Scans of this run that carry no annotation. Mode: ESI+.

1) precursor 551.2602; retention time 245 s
147.054 49
167.039 24
185.051 59
213.049 54
229.140 21
244.115 127
245.115 22
264.099 25
280.132 999
281.136 197
308.128 305
309.132 71

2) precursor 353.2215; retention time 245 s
91.023 39
130.977 73
145.077 47
148.990 75
155.040 41
188.062 58
193.080 43
208.095 257
209.099 95
254.104 201
259.155 82
335.207 80
351.208 313
353.222 999

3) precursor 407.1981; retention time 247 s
70.032 10
116.043 8
120.055 14
148.991 8
187.096 8
205.018 8
263.068 15
308.107 15
351.132 149
352.136 25
353.140 13
405.217 20
407.198 999

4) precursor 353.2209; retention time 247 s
116.046 114
130.977 87
148.990 85
157.077 99
160.088 60
167.001 115
185.112 109
270.175 131
292.096 63
298.228 92
335.207 166
340.254 61
351.205 439
353.222 999

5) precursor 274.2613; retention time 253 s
86.032 12
88.045 73
102.063 18
106.060 75
130.974 21
212.220 19
230.233 19
256.250 230
257.253 45
274.261 999

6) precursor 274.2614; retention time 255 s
88.046 106
102.062 57
106.058 72
130.976 35
148.993 45
205.023 37
230.232 55
256.247 154
257.253 51
274.261 999

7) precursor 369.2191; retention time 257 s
84.998 281
130.978 106
160.069 120
161.074 258
165.034 99
175.092 999
176.094 200
193.105 123
203.090 120
208.094 122
221.101 669
273.122 284
301.121 98
351.210 209

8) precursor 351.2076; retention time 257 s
120.055 357
130.978 807
148.989 999
159.097 308
175.092 464
181.057 312
209.055 384
223.033 433
227.064 950
279.023 312
349.188 312
351.205 799

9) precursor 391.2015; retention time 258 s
70.032 18
84.051 22
110.043 22
130.976 40
149.002 25
162.081 17
177.112 37
209.044 56
210.042 22
243.031 17
373.175 152
374.182 18
389.214 137
391.202 999

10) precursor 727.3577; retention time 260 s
116.043 85
120.055 64
183.129 360
211.127 595
212.132 76
229.139 96
307.072 155
326.197 293
327.200 83
374.154 999
375.158 293
402.148 581
403.149 81
499.206 104

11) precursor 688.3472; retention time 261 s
70.032 71
116.044 129
183.130 529
184.133 75
211.127 569
212.131 90
229.139 61
268.059 264
326.196 202
335.141 999
336.145 258
363.138 571
364.141 151
460.192 125

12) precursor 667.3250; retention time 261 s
70.032 27
185.051 44
213.048 54
229.139 22
264.100 948
265.102 160
280.135 23
292.096 999
293.098 217
294.105 22

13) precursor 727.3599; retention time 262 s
116.044 79
183.131 442
184.132 84
211.127 364
212.128 84
229.136 78
307.071 102
326.198 183
374.153 999
375.155 265
402.150 525
403.151 95
499.206 73
622.033 95

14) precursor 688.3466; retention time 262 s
116.043 102
183.130 615
184.133 81
211.127 565
212.132 57
229.140 80
250.047 62
268.059 318
326.197 156
335.141 999
336.144 198
363.138 519
364.140 123
460.192 138

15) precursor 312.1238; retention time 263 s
167.040 639
168.042 59
181.057 50
185.052 999
186.055 131
194.055 51
195.035 89
213.048 289
214.051 32
248.105 162
249.106 26
266.115 612
267.119 106
295.049 36

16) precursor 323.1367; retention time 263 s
130.976 143
136.906 55
163.052 46
187.007 52
211.065 69
223.032 54
233.017 41
246.968 56
251.110 123
323.137 999

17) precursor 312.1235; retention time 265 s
163.054 27
167.039 581
168.042 91
177.066 33
181.058 70
185.052 999
186.054 124
194.054 38
195.037 93
213.049 292
248.104 155
266.116 592
267.121 74
312.124 38

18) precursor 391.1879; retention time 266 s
154.994 53
211.062 252
212.065 43
227.058 66
303.095 25
318.119 82
335.122 187
336.125 40
359.159 309
360.163 86
374.184 751
375.187 209
376.184 54
391.187 999

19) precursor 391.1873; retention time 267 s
154.994 60
195.066 37
211.062 299
212.066 51
227.057 79
318.119 109
335.122 202
336.125 52
359.160 471
360.163 124
374.184 888
375.187 247
376.183 57
391.187 999

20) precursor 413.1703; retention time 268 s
130.978 53
154.992 16
185.053 34
197.112 14
213.048 52
215.041 18
248.104 29
249.132 17
266.115 215
267.120 54
374.185 15
391.185 73
398.056 20
413.169 999

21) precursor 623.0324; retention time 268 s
289.932 65
331.944 95
351.952 77
393.963 201
413.971 126
415.967 144
455.983 173
457.980 55
475.989 205
477.986 367
540.004 999
541.007 106
558.015 301
623.031 965

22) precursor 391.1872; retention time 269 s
154.994 58
211.062 321
212.065 43
227.058 73
303.094 44
318.118 110
335.122 207
336.126 46
359.160 487
360.163 139
374.184 913
375.187 258
376.184 58
391.187 999

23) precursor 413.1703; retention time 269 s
115.024 42
120.063 39
130.977 85
148.988 56
214.047 76
266.116 281
267.117 67
391.198 74
398.057 60
413.169 999

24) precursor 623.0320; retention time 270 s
289.932 51
331.945 114
351.951 74
393.964 202
395.959 47
413.971 132
415.967 131
455.984 161
475.991 186
477.986 341
540.004 937
541.005 86
558.016 284
623.032 999

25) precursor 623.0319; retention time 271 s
289.931 63
331.944 117
351.953 80
393.964 215
413.971 129
415.966 132
455.982 204
457.979 62
475.991 205
477.985 384
540.003 999
541.006 107
558.015 314
623.031 962

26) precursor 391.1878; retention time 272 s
130.977 134
147.058 66
154.996 86
177.071 74
211.061 293
227.058 78
318.121 124
319.085 69
335.125 185
359.159 347
374.184 999
375.189 238
376.180 66
389.220 125

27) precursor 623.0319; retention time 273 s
289.932 53
331.945 91
351.951 63
393.963 205
413.972 112
415.966 121
455.983 159
457.978 52
475.990 178
477.986 348
540.004 880
541.008 87
558.014 318
623.031 999

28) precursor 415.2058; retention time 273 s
69.001 21
91.024 43
107.058 77
119.059 999
120.062 121
133.040 36
135.056 166

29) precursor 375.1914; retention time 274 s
154.994 40
179.033 59
195.065 32
211.062 169
212.066 26
302.123 57
319.126 102
343.164 488
344.168 130
345.165 30
358.188 824
359.192 229
360.189 53
375.192 999

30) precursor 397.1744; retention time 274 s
375.199 9
397.174 999

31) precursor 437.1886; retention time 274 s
358.187 24
375.191 52
397.174 999
398.177 235
399.176 35
412.177 38
412.679 26
415.185 208
416.188 57
421.182 82
421.685 34
422.182 23
437.188 145

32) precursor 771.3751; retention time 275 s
397.174 999
398.178 263
399.175 64
415.185 222
416.188 56
581.267 22
590.272 56
590.774 46
591.275 29

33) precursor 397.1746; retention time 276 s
375.190 10
397.175 999

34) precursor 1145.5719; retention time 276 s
397.175 999
398.178 240
399.175 68
415.186 215
416.189 51
590.273 22
771.375 88
772.380 45

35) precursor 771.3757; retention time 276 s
397.174 999
398.178 259
399.175 69
415.185 224
416.189 57
581.268 23
590.272 56
590.774 44
591.275 26

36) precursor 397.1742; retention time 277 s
375.187 7
397.174 999

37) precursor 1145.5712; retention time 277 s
397.174 999
398.178 241
399.175 70
415.185 225
416.189 54
771.374 78
772.377 38

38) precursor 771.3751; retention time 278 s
397.174 999
398.177 267
399.175 71
415.185 222
416.189 58
590.273 20

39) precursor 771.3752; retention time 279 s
397.174 999
398.177 253
399.174 84
415.184 204
416.191 78

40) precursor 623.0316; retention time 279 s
289.931 55
331.944 113
351.951 88
393.965 200
413.971 149
415.967 123
455.982 174
457.979 53
475.991 206
477.986 355
540.004 999
541.007 99
558.015 333
623.032 974

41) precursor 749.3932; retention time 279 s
70.032 53
171.056 77
199.090 51
211.060 59
211.127 53
263.128 67
375.192 999
376.196 304
379.184 59
381.241 56
437.191 122
438.196 78
506.215 54

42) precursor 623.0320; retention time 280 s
289.931 54
331.946 97
351.952 89
393.964 198
413.971 121
415.968 112
455.982 172
457.981 60
475.990 194
477.986 359
540.004 982
541.006 92
558.014 287
623.031 999

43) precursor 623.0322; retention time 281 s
289.933 67
331.944 148
351.952 105
393.964 221
413.971 203
415.967 157
455.983 201
457.979 71
475.991 249
477.986 380
540.004 999
541.008 103
558.015 363
623.032 932

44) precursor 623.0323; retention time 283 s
289.931 64
331.944 125
351.952 81
393.964 245
413.970 129
415.968 134
455.983 190
457.979 61
475.989 231
477.985 388
540.004 999
541.005 96
558.014 345
623.032 892

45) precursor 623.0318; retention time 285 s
289.932 68
331.944 125
351.952 73
393.965 225
413.972 147
415.967 126
455.983 165
457.980 60
475.990 204
477.987 381
540.005 895
541.007 100
558.016 329
623.032 999

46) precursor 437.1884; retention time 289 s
110.046 75
185.050 148
186.051 54
195.041 53
212.064 97
213.049 106
280.132 999
281.134 80
308.129 106
395.162 67
397.173 346
415.184 141
435.271 61
437.186 306

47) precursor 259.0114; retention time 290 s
86.946 58
98.947 107
112.965 193
130.977 999
131.982 73
148.990 960
155.039 61
166.959 89
167.001 392
183.067 50
184.968 70

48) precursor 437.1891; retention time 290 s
110.046 63
120.054 79
183.131 62
185.053 225
212.065 78
213.047 141
229.140 91
280.133 999
281.138 148
303.110 95
308.129 84
397.175 565
398.179 105
437.189 517

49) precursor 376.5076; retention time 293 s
130.977 165
148.989 126
154.995 110
167.000 93
211.062 257
223.031 129
255.218 872
256.221 105
319.128 203
343.165 273
358.188 999
359.192 253
360.187 92
374.323 95

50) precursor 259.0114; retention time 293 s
100.963 61
112.963 74
121.008 55
130.977 999
131.983 99
133.075 57
148.989 844
166.957 109
167.002 453
184.970 85
217.059 69

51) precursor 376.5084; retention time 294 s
130.977 147
148.054 86
148.990 67
154.991 66
167.003 70
211.062 222
223.030 102
255.217 153
319.129 176
333.181 77
343.164 297
358.188 999
359.195 233
360.186 142

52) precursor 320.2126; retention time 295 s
103.026 108
120.055 999
121.058 88
130.974 40
145.027 42
166.065 276
167.006 38
318.227 41

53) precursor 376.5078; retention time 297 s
130.977 310
148.991 130
184.966 93
211.062 252
223.035 189
234.055 74
255.219 91
319.125 202
320.132 93
333.179 109
343.165 287
344.163 109
358.188 999
359.189 195

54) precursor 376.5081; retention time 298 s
130.976 300
134.074 105
148.990 129
153.015 80
154.989 72
167.001 85
179.075 95
223.033 111
255.219 84
319.128 117
343.162 375
344.170 118
358.187 999
359.191 205

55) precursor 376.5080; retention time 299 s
112.963 75
130.977 256
148.052 85
148.991 240
154.991 177
167.000 97
211.061 325
212.069 91
223.038 81
319.129 154
343.165 473
344.167 133
358.187 999
359.192 189

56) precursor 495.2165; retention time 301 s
105.006 509
106.008 73
130.977 36
154.993 27
171.043 46
195.064 51
211.061 166
373.178 37
374.187 27
439.151 142
440.155 51
478.213 51
479.221 37
495.216 999

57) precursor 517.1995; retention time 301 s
148.992 20
150.986 14
184.053 76
246.967 19
515.370 15
517.198 999

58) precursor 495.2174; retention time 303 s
105.006 652
106.009 56
154.993 17
195.065 18
211.061 166
212.065 25
373.177 45
374.181 33
422.150 15
439.153 149
440.158 41
478.213 66
479.218 19
495.217 999

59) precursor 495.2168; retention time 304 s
105.006 666
106.009 53
154.994 23
195.066 20
211.062 143
212.065 25
373.176 48
374.181 25
439.153 145
440.156 52
478.215 50
479.219 21
495.217 999

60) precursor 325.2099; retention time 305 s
133.076 140
138.998 344
147.058 79
149.074 80
153.014 105
161.073 90
162.081 158
163.087 106
178.057 110
195.065 789
196.070 196
212.069 84
213.077 265
325.210 999

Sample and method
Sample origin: Micrococcus sp.
Acquired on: impact HD
Setting: human skin isolate
Medium: TSB
Extract: SPE HLB, 100% MeOH elution
Material: culture extract of skin isolate
Dataset: Human Skin Microbiome Isolates
